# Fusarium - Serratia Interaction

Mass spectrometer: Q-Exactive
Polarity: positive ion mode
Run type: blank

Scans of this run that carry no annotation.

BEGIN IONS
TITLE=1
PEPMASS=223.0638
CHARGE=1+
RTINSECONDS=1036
223.064 100
158.972 68
140.962 61
112.967 45
149.024 18
117.946 16
209.011 14
END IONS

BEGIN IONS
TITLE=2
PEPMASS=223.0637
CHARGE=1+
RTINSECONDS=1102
158.972 100
223.063 89
140.962 63
112.967 58
164.082 17
117.150 9
END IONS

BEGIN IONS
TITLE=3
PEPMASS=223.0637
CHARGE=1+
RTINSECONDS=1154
223.064 100
140.962 79
158.972 78
112.967 60
164.082 23
89.060 18
88.991 14
82.945 14
END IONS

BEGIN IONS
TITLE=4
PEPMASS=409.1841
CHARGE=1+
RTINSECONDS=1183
172.116 100
116.053 66
204.088 20
89.042 4
END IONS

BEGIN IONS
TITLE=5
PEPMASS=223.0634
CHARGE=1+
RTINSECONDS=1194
223.064 100
164.082 21
158.973 21
189.207 10
109.071 9
112.967 8
END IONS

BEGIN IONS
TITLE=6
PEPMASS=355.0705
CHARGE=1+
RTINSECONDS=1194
91.057 100
285.010 80
355.070 73
268.977 34
90.977 8
303.022 6
308.901 5
82.945 4
184.890 4
152.998 4
END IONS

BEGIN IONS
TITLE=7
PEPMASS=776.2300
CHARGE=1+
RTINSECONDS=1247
355.070 100
299.062 93
91.057 72
359.028 66
285.010 57
371.101 35
167.056 30
223.063 28
225.044 25
429.089 24
END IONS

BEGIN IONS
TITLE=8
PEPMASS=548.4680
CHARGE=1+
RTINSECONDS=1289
193.013 100
305.139 59
306.141 55
194.017 31
113.133 8
519.956 7
543.366 6
115.935 5
159.824 5
END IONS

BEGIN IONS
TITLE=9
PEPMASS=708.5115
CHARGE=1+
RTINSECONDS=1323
495.266 100
439.204 73
607.392 59
551.329 54
663.453 53
383.142 32
327.079 16
617.790 5
78.009 4
395.445 4
END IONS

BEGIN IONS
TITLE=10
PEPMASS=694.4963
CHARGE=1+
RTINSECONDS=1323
495.267 100
439.203 61
551.329 47
607.392 47
663.457 34
383.141 29
327.077 16
610.874 2
397.180 2
657.772 2
END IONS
